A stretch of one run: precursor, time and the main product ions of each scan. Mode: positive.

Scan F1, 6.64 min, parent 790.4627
mzs = np.array([695.4776, 694.4794, 693.4771, 690.5308, 689.5227, 675.4542])
intensities = np.array([9, 44, 100, 5, 5, 5])

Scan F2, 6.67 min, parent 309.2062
mzs = np.array([309.2025, 307.2639, 306.0329, 293.2561, 241.1079, 237.2161, 221.1576, 219.2105, 212.8507, 209.1570, 181.1231, 163.1426, 151.1442, 149.1274, 137.1346, 135.1241, 133.1000, 125.1308, 125.0952, 123.1175, 121.0983, 113.0286, 111.0798, 110.0700, 95.0872])
intensities = np.array([100, 6, 6, 6, 6, 5, 4, 8, 6, 6, 6, 8, 5, 8, 4, 7, 7, 6, 5, 12, 11, 6, 14, 6, 10])

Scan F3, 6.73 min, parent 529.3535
mzs = np.array([529.3513, 527.4205, 527.3263, 526.4273, 510.4059, 509.4047, 472.3164, 471.3125, 454.3044, 453.2922, 439.2708, 411.2891, 411.2520, 397.2677, 378.2458, 351.2198, 341.2538, 340.1961, 328.2047, 327.2055, 318.1863, 317.2990, 315.2836, 308.1545, 296.2075, 283.0665, 275.2054, 217.1153, 210.0924, 201.1440, 177.0933, 133.0869, 125.0974, 109.1001, 96.0896, 95.0866])
intensities = np.array([100, 11, 12, 19, 9, 26, 13, 10, 9, 10, 8, 7, 8, 14, 7, 6, 6, 11, 7, 16, 6, 6, 8, 6, 7, 7, 8, 6, 8, 7, 6, 17, 10, 6, 7, 6])

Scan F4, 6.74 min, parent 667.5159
mzs = np.array([665.4629, 664.4711, 506.8781, 506.3785, 504.3890, 500.3664, 353.2585, 352.2535, 351.2500, 348.7444, 343.2200, 342.2376, 340.2547, 339.2494, 311.1891, 223.0495])
intensities = np.array([5, 5, 7, 9, 6, 4, 6, 22, 100, 6, 5, 5, 24, 55, 4, 5])

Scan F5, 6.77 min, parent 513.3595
mzs = np.array([513.3557, 511.3358, 397.2697, 377.1953, 348.7418, 348.2464, 177.0912, 123.0417, 105.0331])
intensities = np.array([36, 4, 7, 19, 5, 9, 100, 6, 28])

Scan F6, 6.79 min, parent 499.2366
mzs = np.array([497.3603, 496.3926, 457.2226, 426.2740, 420.1512, 419.0679, 383.3164, 380.2126, 378.1925, 377.1957, 356.2454, 349.7422, 340.7435, 337.2477, 337.0323, 326.1930, 321.2458, 315.1899, 314.2783, 309.1920, 255.1596, 239.1688, 238.2196, 231.1416, 178.0946, 177.0910, 172.9507, 170.9719, 160.9534, 139.1093, 123.0438, 118.0784, 111.0442, 109.0981, 106.0361, 105.0330])
intensities = np.array([33, 5, 5, 6, 5, 5, 5, 5, 5, 22, 5, 6, 6, 5, 6, 5, 5, 5, 5, 7, 5, 5, 7, 6, 9, 100, 5, 6, 5, 5, 17, 5, 11, 5, 8, 41])

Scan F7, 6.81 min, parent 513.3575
mzs = np.array([513.3550, 511.7966, 511.3441, 506.8252, 499.2338, 470.3475, 458.0540, 456.3004, 455.3203, 454.3058, 437.3250, 411.2899, 406.2452, 399.2818, 397.2728, 377.1973, 371.2549, 358.2331, 334.1840, 331.2574, 328.1564, 283.2738, 227.1389, 223.2060, 209.1569, 202.1604, 199.1638, 199.0768, 192.1422, 183.0908, 177.0913, 164.1497, 147.0756, 123.0458, 105.0678, 105.0337])
intensities = np.array([100, 3, 5, 3, 3, 3, 3, 3, 5, 3, 3, 3, 3, 5, 6, 5, 3, 3, 3, 3, 3, 3, 3, 5, 3, 2, 2, 3, 2, 3, 17, 3, 3, 3, 2, 3])

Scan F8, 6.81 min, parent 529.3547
mzs = np.array([529.3489, 527.3361, 526.4350, 512.3176, 511.3350, 510.4048, 472.3132, 471.3063, 470.2977, 469.2873, 455.2910, 454.2979, 453.2916, 437.3125, 427.2637, 413.2682, 412.2936, 411.2842, 398.2743, 387.2537, 343.2106, 331.2285, 327.2139, 314.2161, 309.2163, 309.1700, 295.1339, 275.1961, 251.1622, 247.1260, 244.1787, 233.1954, 201.1242, 147.1147, 131.0731, 109.1043])
intensities = np.array([100, 10, 9, 6, 8, 8, 9, 10, 9, 8, 6, 13, 18, 6, 7, 17, 6, 7, 15, 8, 9, 9, 8, 8, 6, 9, 6, 35, 6, 8, 6, 6, 6, 6, 6, 7])

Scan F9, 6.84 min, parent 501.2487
mzs = np.array([501.2466, 499.3826, 498.2591, 486.3926, 451.3134, 423.4095, 384.9607, 377.1754, 351.8758, 345.2466, 342.2350, 336.7549, 336.2394, 333.2399, 317.1078, 315.3012, 315.2249, 315.1819, 303.1908, 279.1601, 245.1583, 222.9901, 209.1741, 207.1633, 203.1793, 191.0717, 177.0904, 167.1384, 163.1146, 147.0515, 143.1099, 142.9374, 137.0277, 113.0539, 111.1154, 105.0699])
intensities = np.array([100, 13, 3, 3, 3, 2, 3, 3, 2, 3, 2, 2, 3, 3, 2, 3, 3, 3, 2, 6, 3, 2, 2, 2, 2, 2, 3, 3, 2, 2, 3, 6, 2, 3, 3, 3])

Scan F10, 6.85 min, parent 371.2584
mzs = np.array([371.2544, 369.3794, 369.2622, 368.3126, 355.2591, 355.1916, 354.3694, 353.2807, 350.2974, 337.2647, 324.3229, 313.2886, 310.1190, 276.2919, 275.1382, 268.2645, 268.2428, 260.2704, 259.2636, 243.2166, 239.0826, 219.1384, 204.1923, 203.1283, 197.2310, 143.9554, 135.1352, 135.1167, 120.0607, 117.0716, 109.1001, 103.1185])
intensities = np.array([100, 50, 6, 8, 9, 10, 14, 8, 9, 7, 13, 8, 8, 13, 8, 9, 9, 8, 8, 8, 8, 8, 8, 9, 8, 8, 8, 8, 8, 8, 9, 9])

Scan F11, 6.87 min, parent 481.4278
mzs = np.array([479.3441, 466.3828, 465.3761, 445.3991, 440.2943, 437.2375, 400.3141, 399.3037, 316.2903, 315.2961, 299.2639, 283.1755, 272.2766, 265.1783, 258.8770, 258.1929, 242.2173, 241.2150, 237.1222, 233.1104, 224.2070, 223.2053, 207.1461, 206.2015, 205.1948, 183.2101, 164.1533, 157.1600, 153.1294, 149.1317, 139.1088, 125.1351, 125.0950, 121.0993, 109.1042, 105.0760])
intensities = np.array([15, 33, 35, 12, 9, 12, 13, 44, 9, 11, 9, 34, 9, 9, 11, 9, 19, 100, 11, 9, 45, 80, 9, 11, 42, 18, 10, 10, 9, 16, 10, 13, 10, 18, 9, 10])

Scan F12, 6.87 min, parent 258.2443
mzs = np.array([242.2006, 241.2177, 241.1041, 240.2306, 228.8921, 223.0999, 205.1963, 189.1306, 176.1147, 175.8650, 175.1122, 175.0092, 167.1331, 161.0932, 159.0696, 157.1572, 147.0789, 138.0700, 128.0632, 125.0999, 124.1252, 119.0851, 117.0673, 104.0554])
intensities = np.array([6, 6, 6, 6, 8, 6, 6, 8, 18, 6, 100, 6, 6, 7, 6, 8, 9, 6, 8, 6, 7, 7, 7, 8])

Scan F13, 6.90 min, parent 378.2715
mzs = np.array([378.2677, 376.2789, 359.1822, 358.2059, 338.2488, 337.2477, 315.2130, 305.2125, 293.2074, 289.2470, 289.1736, 286.9869, 282.2465, 281.2459, 261.1887, 250.0858, 247.0766, 229.0246, 227.1869, 219.0973, 207.0089, 203.1765, 196.0171, 195.1245, 189.0025, 170.9667, 159.1124, 145.0980, 133.0977, 130.0758, 129.0733, 125.0887, 123.1198, 120.0853, 119.0852, 109.1001])
intensities = np.array([100, 19, 11, 11, 13, 13, 11, 13, 10, 23, 12, 12, 15, 80, 11, 10, 10, 11, 10, 11, 11, 12, 12, 11, 12, 12, 10, 11, 11, 11, 11, 12, 12, 10, 10, 16])

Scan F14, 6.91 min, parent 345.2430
mzs = np.array([345.2404, 343.2264, 333.1636, 329.2451, 325.2655, 296.1391, 287.2190, 271.2640, 251.2372, 240.2338, 239.2364, 234.2256, 233.2303, 203.9964, 195.1752, 177.1647, 171.0135, 164.0810, 163.0859, 151.1454, 147.0756, 135.1168, 132.0995, 119.0863, 110.1013, 105.0312, 93.0696])
intensities = np.array([100, 9, 8, 7, 18, 7, 6, 7, 12, 7, 6, 6, 18, 6, 6, 8, 8, 8, 14, 10, 7, 8, 7, 5, 8, 9, 8])

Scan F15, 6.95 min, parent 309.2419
mzs = np.array([309.2414, 307.2249, 305.1893, 303.1859, 291.7282, 291.2353, 291.2089, 289.2546, 286.7073, 286.1802, 285.1766, 284.2061, 282.2222, 278.1839, 275.2059, 273.2058, 272.8795, 267.1613, 266.2413, 266.1968, 257.2036, 249.2501, 248.1872, 229.2170, 213.1813, 211.2042, 163.1476, 159.1148, 151.1492, 143.1098, 135.0823, 122.1046, 109.0992, 104.0818, 96.0428, 91.0551])
intensities = np.array([100, 49, 6, 31, 6, 14, 9, 9, 12, 9, 14, 7, 6, 6, 15, 6, 11, 9, 8, 7, 7, 6, 7, 9, 6, 6, 6, 8, 11, 6, 6, 6, 11, 7, 7, 6])

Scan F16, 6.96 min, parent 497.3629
mzs = np.array([497.3574, 495.3590, 481.3065, 380.3042, 375.2549, 322.1849, 321.1917, 307.1692, 304.1864, 303.1827, 288.3221, 287.2361, 286.1750, 285.1704, 275.7085, 275.2042, 273.1827, 269.1689, 267.1625, 266.1912, 257.2036, 249.0932, 248.2313, 247.2278, 241.1282, 229.2227, 220.0841, 212.2129, 211.2048, 203.0773, 193.1936, 191.1046, 155.0730, 141.1615, 123.0797, 105.0678])
intensities = np.array([100, 13, 8, 14, 8, 9, 13, 8, 32, 45, 8, 9, 17, 26, 8, 10, 50, 8, 13, 7, 9, 9, 7, 11, 9, 9, 8, 8, 13, 7, 7, 8, 7, 8, 8, 9])

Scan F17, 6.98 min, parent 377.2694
mzs = np.array([377.2660, 375.2977, 374.2878, 363.3046, 354.1570, 337.0942, 330.1583, 328.2306, 305.2109, 303.2289, 289.2548, 269.1951, 257.2578, 240.2214, 221.1147, 219.0795, 211.2091, 199.1975, 175.1539, 168.0881, 166.0858, 165.0859, 163.1146, 151.1102, 130.0758, 121.0851, 120.0807, 117.0695, 109.0980, 103.0562])
intensities = np.array([100, 6, 3, 3, 3, 3, 3, 5, 3, 3, 7, 4, 3, 4, 3, 4, 3, 4, 4, 4, 28, 3, 4, 4, 4, 4, 36, 3, 5, 3])

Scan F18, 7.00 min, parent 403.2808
mzs = np.array([403.2797, 401.3070, 401.2169, 400.3041, 377.1833, 365.1071, 342.3051, 332.2063, 293.2960, 282.2242, 270.2041, 256.1653, 151.1078])
intensities = np.array([100, 12, 4, 5, 6, 6, 6, 7, 7, 7, 7, 7, 7])

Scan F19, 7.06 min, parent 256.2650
mzs = np.array([256.2616, 253.9140, 239.1471, 238.2225, 237.2178, 237.1127, 222.1298, 220.2191, 219.2099, 215.2015, 212.0043, 209.0705, 206.1228, 193.1245, 177.1655, 167.1422, 164.0783, 163.1425, 163.0747, 159.1373, 153.0913, 149.1323, 148.9598, 145.1170, 139.1115, 135.1149, 123.1153, 121.1021, 117.0910, 115.0756, 111.0839, 109.1001, 105.0352, 103.0721, 97.0978])
intensities = np.array([100, 4, 4, 3, 6, 4, 4, 3, 10, 6, 3, 4, 3, 5, 3, 3, 3, 4, 3, 4, 3, 5, 3, 3, 5, 6, 4, 3, 3, 3, 3, 3, 7, 4, 4])

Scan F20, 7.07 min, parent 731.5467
mzs = np.array([723.6812, 635.4389, 379.2847, 379.2477, 379.1780, 378.2701, 377.2665, 325.1989, 313.1935, 285.2078, 282.9459, 281.0229, 279.0765, 198.9590, 169.1000, 158.1032, 141.1118, 137.0952])
intensities = np.array([8, 8, 17, 8, 9, 28, 100, 10, 8, 9, 8, 8, 8, 8, 10, 9, 10, 9])

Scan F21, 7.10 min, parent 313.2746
mzs = np.array([313.2719, 311.1917, 311.1541, 297.2877, 296.2861, 295.2945, 257.2641, 257.2402, 251.1980, 237.1192, 221.2182, 216.1905, 209.1482, 205.1918, 169.0897, 165.1318, 150.0538, 149.1286, 149.0604, 143.1051, 129.0710, 111.1216, 110.9729, 105.0332, 97.0665, 95.0846])
intensities = np.array([100, 12, 8, 9, 10, 8, 8, 6, 13, 11, 9, 8, 10, 10, 9, 10, 8, 7, 25, 8, 11, 10, 10, 8, 8, 11])

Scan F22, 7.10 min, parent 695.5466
mzs = np.array([693.4692, 692.5402, 617.4431, 421.1991, 401.3432, 401.2021, 399.1967, 369.2411, 368.7553, 366.2719, 365.2650, 365.1381, 364.2664, 363.2507, 356.2640, 354.2699, 353.2655, 352.2581, 350.2583, 337.0978, 313.2729, 313.1971, 289.1092, 277.1635, 261.1564, 235.0877, 171.1747, 155.1275, 141.0930])
intensities = np.array([5, 5, 6, 5, 6, 5, 6, 6, 7, 19, 100, 9, 6, 6, 7, 10, 44, 7, 5, 5, 6, 7, 5, 6, 6, 7, 5, 6, 6])

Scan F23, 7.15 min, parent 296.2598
mzs = np.array([276.2529, 257.2479, 256.2342, 255.2332, 238.2238, 237.2211, 220.2106, 219.2102, 214.1854, 199.1716, 195.2089, 195.1739, 181.1574, 171.1835, 167.1419, 165.1627, 164.1753, 164.1473, 163.1481, 157.1209, 155.1400, 153.1267, 151.1470, 149.1311, 139.1099, 137.1377, 135.1166, 129.1137, 125.0979, 123.1158, 121.0997, 111.0799, 110.1055, 107.0870, 97.0666, 95.0867])
intensities = np.array([9, 19, 9, 28, 28, 100, 16, 73, 13, 14, 13, 19, 12, 8, 32, 8, 8, 10, 11, 12, 8, 10, 13, 30, 13, 14, 24, 8, 26, 41, 18, 12, 13, 10, 8, 8])

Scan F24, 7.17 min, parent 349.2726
mzs = np.array([349.2701, 347.2521, 343.1698, 331.2843, 329.1599, 326.1602, 317.2493, 314.2754, 313.2719, 309.1569, 308.1715, 283.2671, 257.2447, 241.0602, 240.2410, 239.2359, 227.0550, 217.0357, 207.0688, 199.0290, 194.0761, 179.1789, 165.1548, 161.0567, 153.0224, 151.1509, 140.9985, 139.1484, 134.0765, 133.0999, 127.0797, 125.1297, 125.0239, 123.1139, 111.0839, 109.0982])
intensities = np.array([25, 10, 5, 11, 6, 8, 5, 40, 100, 8, 5, 5, 14, 5, 21, 65, 5, 10, 5, 11, 5, 7, 6, 5, 6, 8, 5, 9, 7, 5, 5, 5, 5, 7, 5, 14])

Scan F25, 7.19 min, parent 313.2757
mzs = np.array([313.2729, 311.1638, 299.2620, 296.2996, 275.2580, 275.2056, 271.2269, 258.2516, 257.2465, 256.1046, 255.0934, 253.2134, 239.2335, 225.2289, 223.0938, 201.1749, 197.0649, 193.1942, 162.1014, 161.0949, 152.1579, 149.0228, 146.0695, 137.1216, 135.0442, 132.9966, 129.0664, 127.1133, 125.0972, 123.1178, 118.0770, 115.0520, 109.1008, 105.0685, 103.0720, 95.0846])
intensities = np.array([100, 64, 4, 4, 7, 4, 8, 5, 5, 4, 4, 5, 6, 4, 4, 4, 4, 7, 5, 15, 4, 4, 9, 4, 12, 4, 4, 5, 4, 4, 4, 4, 6, 6, 4, 6])

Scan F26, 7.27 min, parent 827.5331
mzs = np.array([473.2348, 472.2393, 471.2353, 142.9394])
intensities = np.array([12, 21, 100, 7])

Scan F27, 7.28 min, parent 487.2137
mzs = np.array([487.2085, 485.4026, 485.2885, 484.3342, 471.3272, 467.2459, 453.3293, 452.3286, 431.4744, 427.2600, 405.3124, 392.3722, 347.3483, 347.3080, 325.2387, 308.1442, 288.2042, 270.1519, 265.1786, 265.1268, 251.1971, 251.0871, 243.1796, 241.1655, 235.1397, 218.0069, 193.1590, 191.0471, 187.0343, 172.0812, 165.1269, 157.0876, 136.9534, 123.0437, 120.0810, 116.9599])
intensities = np.array([100, 10, 18, 7, 9, 9, 9, 7, 8, 8, 9, 19, 10, 7, 9, 9, 8, 9, 8, 8, 8, 28, 12, 9, 8, 9, 6, 8, 8, 12, 8, 9, 9, 9, 8, 8])

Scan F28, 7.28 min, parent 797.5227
mzs = np.array([795.4832, 794.4598, 613.4120, 529.2829, 487.3099, 473.2370, 472.2374, 471.2342, 455.2461, 449.2767, 399.2632, 347.3112, 339.2128, 304.9696, 283.1770, 225.0754, 205.0029, 179.0141, 142.9402])
intensities = np.array([5, 4, 5, 4, 4, 16, 13, 100, 4, 5, 4, 5, 5, 4, 4, 4, 4, 5, 6])

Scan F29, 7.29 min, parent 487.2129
mzs = np.array([487.2094, 485.2870, 484.3457, 484.2343, 407.1433, 405.2401, 392.3700, 383.7758, 371.2372, 297.2416, 281.2363, 275.2652, 268.2662, 262.2457, 261.2459, 251.0927, 244.2352, 243.2314, 243.1654, 226.2248, 225.2210, 213.1204, 207.2074, 206.9859, 179.1816, 151.1468, 140.0817, 139.1162, 130.9935, 123.1165, 123.0395, 121.1048, 111.1198, 109.1030, 99.1183, 95.0837])
intensities = np.array([100, 16, 4, 5, 5, 6, 8, 5, 4, 4, 5, 8, 4, 6, 13, 12, 12, 53, 6, 20, 53, 4, 8, 5, 5, 6, 5, 4, 5, 8, 12, 4, 5, 9, 4, 4])

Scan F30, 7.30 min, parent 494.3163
mzs = np.array([491.3279, 480.3561, 451.2539, 450.2566, 449.2538, 423.1517, 421.3425, 413.2251, 386.3272, 381.3259, 370.2919, 369.2983, 369.1143, 350.2814, 341.2757, 325.1631, 320.7007, 257.2450, 227.1868, 209.1597, 176.1183, 173.1304, 159.1023, 155.1721, 151.0246, 147.1214, 145.1003, 144.1057, 135.1190, 130.1642, 129.0936, 124.1186, 115.0561, 108.0064, 105.0699, 99.0035])
intensities = np.array([10, 6, 14, 17, 52, 8, 6, 7, 6, 6, 12, 100, 7, 7, 6, 7, 8, 6, 7, 7, 7, 6, 7, 6, 8, 7, 8, 8, 10, 7, 6, 6, 6, 8, 6, 6])

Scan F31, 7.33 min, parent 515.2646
mzs = np.array([515.2625, 513.4377, 513.3510, 512.3311, 493.8797, 471.2276, 457.3311, 456.3147, 455.3115, 454.3131, 439.2811, 435.3078, 430.3103, 411.3094, 400.2806, 399.2828, 398.2813, 397.2689, 395.3138, 385.2160, 380.2722, 372.2595, 371.2527, 368.2796, 362.2898, 347.2599, 329.2290, 270.2531, 217.1095, 203.1028, 191.1487, 177.1621, 162.1486, 142.9380, 113.9053, 95.0478])
intensities = np.array([100, 2, 21, 3, 2, 2, 2, 1, 4, 2, 2, 2, 1, 2, 1, 1, 4, 9, 2, 1, 2, 1, 3, 2, 1, 2, 2, 2, 1, 2, 1, 1, 1, 8, 2, 2])

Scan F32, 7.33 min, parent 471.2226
mzs = np.array([469.4290, 469.3202, 468.3098, 455.3387, 392.3446, 391.3374, 388.2562, 371.2680, 353.2422, 347.3073, 315.1706, 314.1514, 305.2159, 281.1930, 279.0900, 277.1474, 243.1639, 231.1688, 217.1944, 195.1216, 195.1046, 189.0965, 175.1040, 151.9913, 149.1516, 149.1321, 147.0394, 142.9340, 135.1237, 134.0903, 133.0868])
intensities = np.array([18, 28, 25, 29, 43, 100, 28, 28, 31, 28, 26, 29, 28, 28, 33, 22, 26, 26, 29, 42, 31, 37, 35, 35, 32, 28, 33, 43, 29, 26, 56])

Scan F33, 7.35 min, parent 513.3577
mzs = np.array([513.3575, 511.3439, 456.3198, 455.3117, 436.4009, 435.3000, 432.3088, 430.3057, 429.3129, 428.2631, 425.2935, 411.3061, 398.2765, 397.2701, 395.3136, 391.3490, 391.2787, 386.2297, 376.7741, 376.2758, 376.1569, 371.2506, 347.2544, 339.2202, 315.2342, 304.2512, 286.1893, 281.2598, 266.2437, 243.2353, 155.1474, 143.0124, 142.9369, 141.1119, 123.0489, 107.0066])
intensities = np.array([100, 12, 15, 21, 22, 9, 9, 10, 10, 7, 9, 32, 19, 36, 11, 10, 22, 7, 13, 15, 7, 13, 10, 7, 10, 8, 7, 7, 7, 7, 7, 11, 39, 7, 7, 7])

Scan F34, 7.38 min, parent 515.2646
mzs = np.array([515.2623, 513.3517, 512.3375, 456.3076, 455.3180, 453.2967, 439.2822, 437.2897, 436.3990, 421.3176, 411.2905, 399.2784, 398.2710, 397.2676, 391.3363, 379.2762, 378.2652, 376.7806, 376.2791, 374.2698, 372.2699, 355.2427, 354.2469, 351.2795, 322.2194, 313.2008, 307.2548, 287.7048, 279.1731, 259.1289, 235.1579, 217.1171, 175.1566, 144.9328, 142.9393, 125.1018])
intensities = np.array([100, 16, 2, 2, 3, 1, 3, 1, 3, 1, 3, 2, 4, 6, 2, 1, 1, 2, 1, 1, 1, 1, 1, 1, 1, 1, 1, 1, 1, 1, 1, 2, 1, 1, 3, 1])

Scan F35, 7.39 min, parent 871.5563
mzs = np.array([591.3470, 518.2644, 517.2739, 516.2641, 515.2608, 509.2318, 436.3094, 435.3053, 406.3336, 399.2908, 351.1789, 347.0333, 283.2651, 123.0798])
intensities = np.array([4, 6, 13, 20, 100, 5, 5, 9, 5, 4, 5, 5, 8, 5])

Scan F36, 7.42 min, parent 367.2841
mzs = np.array([367.2813, 365.2672, 365.1358, 364.2856, 328.8989, 325.1608, 273.2487, 269.0746, 257.0890, 242.0771, 235.0503, 233.2259, 231.0536, 228.0447, 225.0971, 217.0381, 201.0257, 199.1499, 199.0284, 196.0199, 191.0361, 185.0065, 157.0277, 155.0155, 146.1152, 128.9779, 114.9709])
intensities = np.array([100, 2, 15, 2, 2, 2, 2, 2, 3, 2, 4, 2, 2, 2, 2, 5, 3, 2, 2, 3, 2, 2, 2, 1, 3, 2, 2])

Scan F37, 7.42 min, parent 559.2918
mzs = np.array([559.2887, 556.3643, 541.2742, 515.2557, 481.4298, 480.4872, 480.4253, 479.3304, 456.3341, 455.3387, 439.3412, 437.3128, 436.3009, 435.2976, 427.2475, 411.3067, 398.3420, 391.2789, 367.2871, 353.1713, 347.2575, 287.2296, 280.1939, 250.2243, 241.1098, 239.1473, 239.0852, 231.1326, 195.0575, 178.1691, 151.0443, 142.9403, 141.9232, 109.1002, 107.0078, 99.0550])
intensities = np.array([100, 1, 1, 1, 1, 1, 1, 3, 3, 3, 3, 1, 1, 2, 1, 2, 1, 1, 1, 1, 1, 1, 1, 1, 1, 1, 1, 1, 3, 1, 1, 4, 1, 1, 1, 1])

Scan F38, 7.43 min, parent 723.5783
mzs = np.array([721.3124, 720.4017, 706.4462, 705.4654, 689.5436, 655.4409, 528.0439, 430.2321, 395.2387, 380.2847, 379.2813, 371.2116, 368.2848, 367.2802, 365.2726, 364.2762, 354.1883, 339.2186, 320.1351, 313.1938, 309.1047, 304.8098, 299.1815, 293.1326, 287.1689, 247.0298, 237.1561, 233.0954, 195.0580, 193.0584, 171.0318, 156.9879, 145.9662, 141.1096, 133.0885, 97.9697])
intensities = np.array([10, 5, 5, 7, 4, 4, 4, 6, 6, 27, 95, 10, 25, 100, 4, 4, 5, 8, 4, 4, 5, 5, 4, 5, 5, 5, 4, 6, 4, 4, 4, 4, 4, 5, 4, 6])

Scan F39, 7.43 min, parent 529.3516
mzs = np.array([529.3518, 518.8692, 472.2956, 471.3111, 453.2968, 452.3921, 440.2947, 436.3681, 435.3687, 414.2792, 413.2700, 399.2884, 398.2758, 397.2708, 371.2535, 355.2448, 347.2111, 345.2024, 329.3029, 325.1956, 323.1981, 314.2311, 313.2141, 287.1986, 287.1622, 239.1483, 217.1623, 203.1057, 189.0217, 174.1031, 166.0530, 155.0979, 151.9987, 141.1710, 133.0876, 119.0845])
intensities = np.array([57, 7, 7, 7, 12, 46, 10, 17, 100, 7, 12, 9, 45, 31, 10, 7, 7, 7, 9, 8, 7, 8, 19, 19, 7, 10, 7, 9, 6, 7, 8, 8, 8, 7, 7, 9])

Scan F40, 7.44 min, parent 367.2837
mzs = np.array([367.2812, 365.1319, 353.3434, 349.3133, 343.1756, 337.1968, 326.1645, 325.1660, 323.2948, 323.1506, 320.1906, 302.1638, 285.2754, 274.0382, 273.0353, 269.1073, 242.0617, 241.1995, 235.1355, 235.0453, 229.0613, 222.1094, 210.0321, 203.0208, 201.0230, 189.1612, 180.0878, 174.9884, 172.9875, 155.0163, 154.9940, 154.9742, 142.9983, 139.9948, 114.9923, 98.9680])
intensities = np.array([100, 10, 2, 2, 2, 2, 2, 10, 3, 4, 2, 3, 2, 2, 2, 2, 3, 3, 3, 2, 3, 3, 2, 2, 3, 3, 2, 2, 2, 3, 3, 2, 4, 2, 2, 3])

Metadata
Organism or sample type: Homo sapiens
Mass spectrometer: maXis
Material: skin swab
Data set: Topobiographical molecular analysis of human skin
